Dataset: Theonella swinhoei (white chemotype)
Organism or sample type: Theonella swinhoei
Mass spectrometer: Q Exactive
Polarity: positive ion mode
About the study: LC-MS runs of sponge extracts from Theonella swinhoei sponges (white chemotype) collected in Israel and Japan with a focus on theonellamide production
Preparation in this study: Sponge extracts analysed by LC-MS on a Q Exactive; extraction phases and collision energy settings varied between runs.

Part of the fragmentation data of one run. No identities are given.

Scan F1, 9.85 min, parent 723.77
data <- data.frame(peak_mz = c(115.0869, 133.0863, 165.1385, 166.1422, 167.1542, 182.1538, 185.0984, 186.1069, 193.1333, 194.1370, 195.1496, 221.1279, 228.1707, 280.1301, 281.1344, 308.1251, 309.1285, 393.2133, 421.2097, 434.1388, 435.1376, 468.4458, 505.6722, 529.2148, 650.2937),
  relInt = c(26, 34, 322, 32, 43, 378, 44, 30, 233, 32, 47, 90, 38, 999, 125, 474, 45, 59, 55, 43, 117, 35, 38, 26, 28))

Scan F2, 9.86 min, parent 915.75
data <- data.frame(peak_mz = c(165.0695, 166.0770, 181.1007, 191.0862, 194.0723, 195.0771, 209.0957, 210.0986, 212.0078, 214.0035, 219.0929, 226.1221, 243.8907, 272.9908, 274.9892, 290.0164, 291.0199, 292.0150, 293.0180, 743.2141, 797.7277, 807.7568, 808.7413, 816.7546, 817.2529),
  relInt = c(195, 295, 532, 48, 117, 41, 999, 241, 40, 45, 50, 73, 49, 73, 89, 733, 97, 830, 85, 58, 70, 111, 75, 74, 106))

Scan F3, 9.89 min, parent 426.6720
data <- data.frame(peak_mz = c(60.0815, 123.0423, 173.1070, 185.0968, 253.0148, 254.0191, 327.1193, 342.6599, 343.1608, 351.0318, 351.6649, 352.0347, 357.6608, 358.1648, 365.6613, 366.1629, 366.6657, 367.1677, 370.6519, 379.6588, 380.1603, 380.6633, 387.6578, 395.6723, 396.1711, 396.6794, 412.2166, 417.6711),
  relInt = c(72, 17, 94, 23, 185, 55, 25, 50, 27, 70, 18, 47, 87, 54, 999, 567, 323, 63, 24, 84, 49, 26, 28, 111, 29, 52, 15, 16))

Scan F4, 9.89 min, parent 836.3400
data <- data.frame(peak_mz = c(181.1008, 184.0905, 186.1059, 201.0977, 209.0962, 210.0996, 554.3499, 565.2397, 589.2444, 590.2491, 591.2578, 655.2490, 683.2449, 684.2459, 715.2661, 716.2710, 731.2673, 732.2712, 742.3074, 751.7543, 756.5641, 760.3259, 761.3348, 774.3414, 775.3421, 792.3546, 793.3552, 831.6061),
  relInt = c(116, 68, 82, 75, 621, 105, 73, 217, 453, 911, 303, 212, 106, 114, 999, 369, 260, 85, 89, 74, 62, 132, 126, 567, 375, 959, 533, 66))

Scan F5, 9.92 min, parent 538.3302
data <- data.frame(peak_mz = c(55.9014, 60.0814, 86.0969, 89.0602, 104.1073, 127.0320, 127.1121, 145.0428, 184.0733, 185.0979, 186.1057, 236.1393, 291.2302, 309.2415, 310.2443, 369.1978, 378.1790, 435.2676, 436.2700, 451.2621, 494.3408, 495.3440),
  relInt = c(16, 21, 18, 39, 70, 130, 22, 22, 122, 443, 168, 19, 20, 324, 32, 22, 20, 977, 253, 65, 999, 344))

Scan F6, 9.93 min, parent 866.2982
data <- data.frame(peak_mz = c(120.0809, 165.0696, 166.0777, 167.0815, 181.1010, 182.1045, 184.1127, 191.0853, 194.0724, 198.1274, 209.0958, 210.0987, 219.0921, 226.1220, 227.1256, 755.1802, 822.3228),
  relInt = c(60, 122, 158, 16, 372, 42, 12, 67, 78, 11, 999, 121, 15, 121, 13, 11, 15))

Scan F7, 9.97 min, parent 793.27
data <- data.frame(peak_mz = c(120.0808, 165.0695, 166.0774, 167.0810, 179.0853, 181.1008, 182.1046, 184.1116, 191.0853, 194.0723, 209.0957, 210.0990, 211.1025, 219.0911, 226.1219, 701.2251),
  relInt = c(41, 103, 164, 22, 10, 348, 49, 21, 44, 72, 999, 170, 10, 36, 88, 10))

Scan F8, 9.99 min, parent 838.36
data <- data.frame(peak_mz = c(120.0810, 181.1014, 201.0976, 209.0958, 591.2614, 592.2666, 593.2716, 623.3033, 717.2857, 733.2844, 735.2964, 751.2902, 776.3593, 779.2946, 780.7173, 788.7173, 789.2286, 789.7217, 790.2130, 794.3654, 795.3753, 802.7364, 811.2396, 811.7339, 812.2343, 820.7402, 821.2413, 829.7488),
  relInt = c(91, 71, 77, 324, 99, 999, 400, 80, 129, 88, 272, 438, 115, 122, 262, 157, 126, 446, 537, 815, 442, 148, 133, 264, 99, 135, 108, 140))

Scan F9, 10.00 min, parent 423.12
data <- data.frame(peak_mz = c(99.0921, 130.0653, 144.0804, 171.0915, 172.0989, 173.1071, 174.1105, 185.1069, 197.1075, 209.9908, 221.9902, 228.1487, 237.0023, 249.0018, 251.0175, 252.0211, 263.0178, 275.0170, 306.0595, 323.0180, 349.0329, 350.0367, 380.0741, 381.0807, 391.8282, 392.0753, 393.0795, 423.1174),
  relInt = c(52, 19, 28, 18, 25, 661, 78, 77, 65, 16, 25, 19, 17, 16, 999, 110, 101, 84, 48, 22, 582, 120, 50, 14, 21, 56, 17, 21))

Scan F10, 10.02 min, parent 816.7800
data <- data.frame(peak_mz = c(120.0809, 121.0843, 153.0692, 165.0696, 166.0774, 167.0818, 181.1008, 182.1048, 184.1121, 191.0854, 194.0726, 209.0957, 210.0992, 212.0069, 214.0036, 219.0911, 226.1224, 379.0782, 483.8369, 720.7714),
  relInt = c(184, 11, 11, 122, 159, 17, 333, 32, 64, 25, 78, 999, 137, 19, 18, 17, 101, 14, 17, 16))

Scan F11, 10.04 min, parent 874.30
data <- data.frame(peak_mz = c(165.0697, 166.0775, 167.0814, 179.0854, 181.1009, 182.1044, 184.1112, 191.0851, 194.0723, 195.0759, 209.0958, 210.0992, 211.1029, 212.0067, 219.0915, 226.1220, 227.1258),
  relInt = c(144, 209, 27, 19, 375, 64, 21, 49, 95, 16, 999, 166, 14, 14, 34, 100, 17))

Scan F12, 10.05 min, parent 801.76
data <- data.frame(peak_mz = c(120.0803, 165.0700, 166.0777, 181.1011, 182.1042, 184.8222, 192.0639, 209.0960, 210.0993, 212.0056, 226.1223, 362.8429),
  relInt = c(37, 37, 158, 233, 32, 27, 31, 999, 203, 31, 189, 40))

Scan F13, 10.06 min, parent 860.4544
data <- data.frame(peak_mz = c(70.9603, 72.9751, 92.0993, 97.0528, 98.0110, 120.0806, 175.1185, 181.1015, 201.0980, 202.1015, 209.0952, 210.1002, 404.0931, 454.1467, 494.9505, 536.0920, 754.5034),
  relInt = c(12, 14, 76, 13, 13, 16, 158, 34, 999, 21, 120, 18, 14, 14, 14, 14, 19))

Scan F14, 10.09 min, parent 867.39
data <- data.frame(peak_mz = c(130.0972, 166.0772, 175.1187, 181.1009, 201.0979, 202.1015, 209.0957, 210.0993, 667.3010, 668.3057, 867.3900),
  relInt = c(14, 18, 168, 31, 999, 109, 87, 20, 41, 13, 239))

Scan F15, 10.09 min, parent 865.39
data <- data.frame(peak_mz = c(130.0970, 175.1186, 181.1012, 201.0979, 202.1018, 209.0957, 665.3013, 666.3051, 865.3920),
  relInt = c(16, 164, 31, 999, 62, 89, 50, 19, 280))

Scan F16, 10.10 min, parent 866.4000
data <- data.frame(peak_mz = c(159.0764, 165.0694, 166.0774, 175.1187, 181.1008, 201.0979, 202.1016, 209.0958, 210.1000, 665.3043, 666.3035, 667.2992, 866.3956),
  relInt = c(10, 12, 15, 164, 32, 999, 43, 88, 11, 27, 12, 30, 72))

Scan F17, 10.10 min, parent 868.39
data <- data.frame(peak_mz = c(130.0973, 166.0776, 175.1188, 181.1015, 201.0980, 202.1015, 203.1028, 209.0954, 667.3018, 668.3045, 868.3914),
  relInt = c(11, 10, 170, 31, 999, 109, 21, 87, 49, 17, 133))

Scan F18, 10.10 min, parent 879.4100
data <- data.frame(peak_mz = c(130.0972, 175.1188, 201.0979, 202.1014, 679.3176, 680.3209, 861.4005, 879.4078),
  relInt = c(12, 173, 999, 56, 71, 25, 10, 292))

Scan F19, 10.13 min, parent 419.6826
data <- data.frame(peak_mz = c(60.0815, 80.9486, 100.1125, 127.0326, 185.0978, 201.0975, 228.1161, 328.1259, 329.1344, 350.6563, 359.1441, 366.6678, 367.6772, 368.1783, 368.6790, 396.6808, 397.1809, 397.6873, 398.1889, 398.6885, 399.1873),
  relInt = c(91, 19, 28, 16, 58, 23, 24, 15, 58, 25, 21, 70, 422, 195, 67, 116, 59, 999, 468, 206, 20))

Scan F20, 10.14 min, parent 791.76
data <- data.frame(peak_mz = c(120.0808, 165.0697, 166.0776, 179.0857, 181.1009, 182.1046, 184.1117, 191.0853, 194.0723, 195.9975, 198.1279, 209.0958, 210.0993, 212.0068, 219.0917, 226.1225, 296.1287, 543.2000, 627.2417, 637.2233, 655.2334, 678.2288, 690.2729),
  relInt = c(120, 106, 185, 11, 385, 20, 25, 54, 59, 10, 13, 999, 141, 21, 27, 108, 16, 15, 57, 18, 26, 14, 61))

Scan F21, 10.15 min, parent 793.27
data <- data.frame(peak_mz = c(120.0808, 165.0695, 166.0774, 167.0817, 181.1009, 182.1046, 184.1117, 191.0853, 194.0728, 195.0763, 198.1274, 209.0957, 210.0991, 214.0051, 219.0916, 226.1222, 227.1257, 280.0923, 296.1285, 490.1566, 627.2394, 628.2426, 655.2249, 690.2751),
  relInt = c(97, 99, 170, 16, 356, 50, 32, 37, 68, 12, 17, 999, 159, 10, 19, 113, 16, 15, 12, 10, 15, 12, 11, 48))

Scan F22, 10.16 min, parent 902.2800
data <- data.frame(peak_mz = c(209.0959, 727.2827, 729.2782, 744.7242, 766.7245, 780.2277, 780.7325, 781.2375, 781.7316, 782.2339, 789.2363, 789.7401, 790.2303, 790.7411, 791.2404, 799.2441, 802.7461, 803.2372, 803.7404, 804.2408, 811.2451, 811.7470, 812.2493, 812.7464, 813.2501, 820.2560, 821.2538, 821.7510),
  relInt = c(131, 328, 349, 223, 250, 451, 227, 534, 513, 234, 547, 475, 887, 481, 233, 238, 229, 520, 407, 228, 475, 486, 999, 722, 356, 402, 461, 433))

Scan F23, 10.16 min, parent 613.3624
data <- data.frame(peak_mz = c(158.0922, 175.1185, 498.3713, 515.3948, 516.3979, 533.4050, 534.4086, 613.3627),
  relInt = c(14, 17, 14, 999, 335, 106, 32, 62))

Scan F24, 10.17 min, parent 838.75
data <- data.frame(peak_mz = c(209.0960, 226.1224, 749.7211, 774.7214, 775.7290, 776.2199, 784.2280, 789.2263, 801.7259, 802.2288, 802.7288, 803.2250, 803.7274, 810.7354, 811.2369, 811.7313, 812.2355, 812.7368, 819.7407, 820.2369, 820.7365, 821.2365, 821.7432, 828.7390, 829.2507, 829.7351, 830.2394, 830.7455),
  relInt = c(242, 93, 91, 100, 194, 95, 235, 169, 173, 219, 205, 387, 109, 541, 607, 919, 999, 452, 312, 418, 673, 559, 273, 192, 181, 184, 180, 179))

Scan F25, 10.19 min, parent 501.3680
data <- data.frame(peak_mz = c(80.9486, 84.0813, 85.0846, 89.0598, 101.1080, 129.1021, 130.0861, 147.1127, 203.9914, 310.8221, 313.2736, 330.2887, 429.4748, 462.6659, 483.3576, 484.3528, 501.3675),
  relInt = c(8, 147, 9, 6, 9, 328, 78, 155, 8, 8, 157, 7, 8, 9, 34, 14, 999))

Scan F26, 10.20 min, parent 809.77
data <- data.frame(peak_mz = c(120.0806, 153.0696, 165.0697, 166.0775, 181.1008, 182.1040, 184.1118, 191.0856, 194.0724, 198.1269, 209.0957, 210.0992, 212.0068, 219.0923, 226.1220, 296.1278, 365.3638, 391.6995, 481.2487, 552.8356, 579.7260, 627.2408, 628.2417, 629.0126, 650.1198, 668.1469, 672.2659, 690.2681),
  relInt = c(73, 13, 59, 141, 283, 15, 25, 23, 62, 25, 999, 113, 28, 17, 128, 20, 14, 12, 13, 15, 14, 16, 17, 17, 16, 16, 54, 93))

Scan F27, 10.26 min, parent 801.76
data <- data.frame(peak_mz = c(117.0508, 120.0809, 165.0699, 166.0778, 181.1018, 194.0727, 209.0956, 210.1001, 226.1221, 305.3123, 690.2763),
  relInt = c(30, 94, 61, 113, 259, 101, 999, 114, 101, 44, 85))

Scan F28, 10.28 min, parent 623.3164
data <- data.frame(peak_mz = c(70.0657, 73.0291, 89.0603, 179.9322, 265.0086, 283.0186, 284.0228, 341.3047, 342.3080, 413.9061, 524.3822, 525.3859, 542.3967, 623.3187),
  relInt = c(23, 30, 42, 23, 42, 999, 36, 357, 94, 24, 123, 103, 26, 35))

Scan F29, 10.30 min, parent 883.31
data <- data.frame(peak_mz = c(165.0697, 166.0775, 167.0820, 179.0852, 181.1008, 182.1048, 184.1122, 191.0853, 194.0724, 201.0992, 209.0958, 210.0992, 219.0918, 226.1224),
  relInt = c(135, 200, 32, 14, 361, 49, 27, 47, 87, 10, 999, 173, 32, 129))

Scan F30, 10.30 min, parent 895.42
data <- data.frame(peak_mz = c(130.0970, 175.1191, 181.1009, 184.1131, 201.0979, 202.1013, 209.0960, 210.0994, 226.1219, 311.2054, 521.6414, 563.1725, 695.3351, 717.2181, 726.2239, 726.7208, 803.7692, 804.2620, 804.7670, 895.4197),
  relInt = c(12, 175, 66, 16, 999, 93, 225, 74, 85, 14, 20, 17, 34, 24, 29, 66, 26, 77, 67, 223))

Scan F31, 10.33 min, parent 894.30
data <- data.frame(peak_mz = c(165.0709, 166.0778, 175.1194, 181.1015, 184.1126, 200.0286, 201.0982, 209.0958, 210.1000, 226.1222, 227.1249, 358.8727, 508.8642, 609.1660, 702.2335, 726.2234, 735.7672, 795.7592, 803.2679, 803.7643, 804.2708, 804.7725, 805.2612, 840.8218),
  relInt = c(46, 54, 168, 227, 58, 34, 810, 999, 87, 289, 34, 41, 42, 63, 50, 159, 55, 55, 186, 54, 257, 254, 175, 49))

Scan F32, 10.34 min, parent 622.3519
data <- data.frame(peak_mz = c(53.0263, 59.0368, 73.0291, 89.0601, 133.0860, 283.0183, 291.0602, 341.3048, 441.6931, 524.3851, 525.3899, 542.3956, 543.3957, 622.3506),
  relInt = c(21, 20, 48, 55, 35, 999, 28, 392, 28, 492, 205, 146, 48, 177))

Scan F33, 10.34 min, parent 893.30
data <- data.frame(peak_mz = c(165.0686, 166.0775, 181.1010, 184.8324, 201.0984, 209.0957, 210.1000, 226.1225, 259.9204, 316.9501, 328.9482, 517.5628, 599.6580, 725.2202, 725.7155, 726.2215, 803.2672, 803.7791, 804.2691, 804.7614),
  relInt = c(40, 53, 183, 32, 271, 999, 65, 246, 38, 47, 37, 41, 41, 77, 93, 102, 246, 70, 353, 58))

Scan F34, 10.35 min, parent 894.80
data <- data.frame(peak_mz = c(125.8692, 129.1028, 146.0906, 151.9552, 162.9995, 165.0699, 166.0767, 175.1187, 179.0678, 181.1007, 201.0978, 209.0960, 210.0997, 226.1225, 227.1257, 318.3028, 459.0233, 510.0284, 618.4761, 722.6082, 726.2178, 727.2174, 803.2634, 804.2629, 804.7615, 876.1702),
  relInt = c(28, 27, 27, 29, 38, 46, 49, 45, 31, 105, 412, 999, 114, 320, 55, 46, 50, 54, 52, 53, 95, 106, 61, 280, 280, 66))

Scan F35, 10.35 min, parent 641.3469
data <- data.frame(peak_mz = c(51.9577, 56.0819, 80.9485, 84.0813, 89.0602, 130.0862, 142.0859, 156.0584, 184.0738, 187.1079, 202.0647, 205.1182, 206.1199, 314.6614, 359.0385, 373.2823, 389.0485, 396.4005, 439.8703, 497.3728, 542.3361, 543.3781, 544.3812),
  relInt = c(13, 14, 20, 23, 25, 36, 33, 15, 18, 116, 19, 245, 19, 17, 15, 15, 15, 15, 16, 65, 23, 999, 306))

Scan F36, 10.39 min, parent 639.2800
data <- data.frame(peak_mz = c(89.0602, 93.9910, 133.0855, 156.0592, 184.0732, 202.0639, 283.0192, 284.2048, 311.2576, 312.2604, 313.2727, 328.8419, 406.9507, 542.3388, 560.3508, 639.2810),
  relInt = c(100, 46, 70, 108, 96, 204, 72, 53, 65, 207, 239, 56, 52, 999, 113, 500))

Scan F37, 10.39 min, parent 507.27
data <- data.frame(peak_mz = c(80.9484, 81.0018, 104.0801, 104.1073, 107.9670, 160.9202, 176.9920, 184.0730, 195.0022, 225.8805, 261.8865, 285.0788, 306.0434, 313.2737, 314.2787, 490.3279, 507.2679),
  relInt = c(48, 30, 30, 780, 37, 36, 46, 999, 849, 32, 37, 41, 40, 294, 46, 142, 226))

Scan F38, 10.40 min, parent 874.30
data <- data.frame(peak_mz = c(165.0695, 166.0775, 167.0819, 179.0852, 181.1008, 182.1045, 191.0852, 194.0725, 195.0749, 207.1125, 209.0957, 210.0991, 219.0913, 226.1222, 227.1263),
  relInt = c(138, 192, 25, 11, 365, 55, 45, 81, 10, 10, 999, 168, 32, 96, 14))

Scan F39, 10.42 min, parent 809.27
data <- data.frame(peak_mz = c(120.0808, 165.0694, 165.1023, 166.0775, 167.0819, 181.1010, 182.1050, 184.1122, 191.0849, 194.0720, 198.1276, 209.0958, 210.0992, 214.0044, 219.0909, 226.1218, 318.1450, 338.2888, 386.0540, 593.9072, 638.7173, 678.2927, 737.8408),
  relInt = c(144, 99, 12, 185, 16, 320, 48, 12, 39, 90, 11, 999, 147, 14, 18, 79, 11, 19, 11, 13, 12, 15, 14))

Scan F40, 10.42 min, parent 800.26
data <- data.frame(peak_mz = c(112.9457, 115.0543, 120.0806, 142.8239, 165.0697, 166.0778, 171.1529, 181.1009, 182.1040, 184.1123, 191.0854, 194.0723, 209.0958, 210.0989, 226.1225, 670.9581),
  relInt = c(12, 15, 135, 14, 121, 182, 16, 340, 20, 20, 23, 102, 999, 165, 97, 30))

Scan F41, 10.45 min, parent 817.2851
data <- data.frame(peak_mz = c(120.0809, 133.0863, 165.0697, 166.0778, 167.0816, 179.0851, 181.1008, 182.1045, 191.0857, 194.0725, 209.0958, 210.0992, 212.0075, 214.0040, 226.1214, 280.0972, 366.0634, 523.5333, 553.2784, 555.0464, 731.6922),
  relInt = c(155, 19, 105, 194, 17, 15, 353, 40, 24, 42, 999, 153, 20, 23, 170, 18, 18, 17, 18, 18, 81))

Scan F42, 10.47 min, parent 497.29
data <- data.frame(peak_mz = c(70.0660, 81.0703, 87.9323, 92.0995, 95.0857, 97.1017, 104.1074, 105.1107, 109.1015, 116.9405, 155.0106, 184.0203, 184.0730, 195.1718, 242.1747, 325.2731, 326.2767, 422.5107, 478.3323),
  relInt = c(11, 16, 12, 28, 15, 14, 527, 19, 13, 10, 24, 11, 445, 12, 12, 999, 219, 13, 23))

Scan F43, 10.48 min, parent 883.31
data <- data.frame(peak_mz = c(165.0696, 166.0775, 167.0814, 179.0858, 181.1010, 182.1044, 184.1116, 191.0851, 194.0724, 209.0958, 210.0990, 211.1020, 214.0050, 226.1219, 227.1257, 369.1643, 640.7040, 756.7234),
  relInt = c(144, 175, 15, 12, 321, 23, 18, 41, 86, 999, 175, 12, 10, 110, 20, 11, 13, 15))

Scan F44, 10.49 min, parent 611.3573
data <- data.frame(peak_mz = c(59.0713, 70.0659, 89.0604, 90.0907, 114.0913, 162.1787, 180.0374, 192.0536, 238.0590, 255.0847, 256.0869, 267.1793, 285.2433, 322.2292, 513.3817, 533.5245, 575.3382, 593.3444, 594.3459),
  relInt = c(32, 36, 88, 38, 36, 41, 37, 191, 189, 999, 46, 36, 47, 43, 69, 47, 87, 720, 260))

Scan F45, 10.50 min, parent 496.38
data <- data.frame(peak_mz = c(69.0712, 80.9483, 86.0969, 92.1062, 95.0863, 104.1073, 105.1104, 109.1016, 135.1167, 149.1327, 155.0112, 179.0890, 184.0731, 185.0767, 325.2731, 337.9150, 461.2665, 478.3292, 484.0757, 496.3818),
  relInt = c(12, 16, 23, 25, 46, 690, 16, 11, 13, 12, 18, 14, 543, 26, 999, 12, 16, 54, 12, 65))

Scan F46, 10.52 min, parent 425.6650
data <- data.frame(peak_mz = c(60.0816, 80.9483, 140.0404, 185.0980, 335.1180, 341.6508, 342.1529, 350.6555, 356.1501, 356.6560, 357.1597, 364.6538, 365.1555, 365.6565, 366.1596, 370.1479, 373.6601, 374.1600, 374.6617, 379.1534, 386.6510, 387.1485, 387.6536, 394.6653, 395.1643, 403.6709, 404.1719, 404.6729),
  relInt = c(55, 20, 17, 117, 36, 66, 29, 20, 10, 51, 30, 999, 473, 227, 63, 28, 79, 28, 26, 26, 33, 18, 19, 43, 20, 43, 19, 17))

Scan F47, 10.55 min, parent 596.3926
data <- data.frame(peak_mz = c(60.9548, 89.0603, 92.1065, 104.1069, 127.8840, 155.0098, 271.2262, 297.1455, 322.2345, 323.2383, 324.2505, 325.2517, 554.3659, 596.3928),
  relInt = c(20, 47, 41, 26, 21, 24, 163, 143, 999, 156, 92, 22, 25, 433))

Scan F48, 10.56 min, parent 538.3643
data <- data.frame(peak_mz = c(80.9484, 104.1073, 184.0731, 313.1106, 538.3637),
  relInt = c(38, 123, 227, 20, 999))

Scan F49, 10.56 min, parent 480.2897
data <- data.frame(peak_mz = c(80.9484, 92.0997, 104.1072, 248.9595, 273.3007, 325.2744, 351.4313, 411.0435, 480.2871),
  relInt = c(73, 174, 59, 50, 44, 109, 49, 51, 999))

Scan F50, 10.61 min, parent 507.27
data <- data.frame(peak_mz = c(80.9485, 89.0600, 92.8579, 104.1073, 110.0593, 176.9922, 184.0733, 195.0028, 196.0043, 226.7686, 313.2734, 314.2765, 453.3364, 490.3292, 507.2666),
  relInt = c(64, 44, 32, 718, 37, 47, 962, 999, 38, 35, 361, 66, 39, 88, 333))

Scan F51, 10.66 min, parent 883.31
data <- data.frame(peak_mz = c(165.0697, 166.0777, 167.0822, 179.0847, 181.1009, 182.1044, 184.1111, 191.0857, 194.0723, 203.9818, 209.0959, 210.0992, 219.0910, 226.1221, 227.1271, 327.9227, 465.3729, 622.2502, 743.0370),
  relInt = c(122, 199, 14, 15, 388, 69, 13, 30, 111, 11, 999, 166, 28, 136, 17, 12, 13, 16, 16))
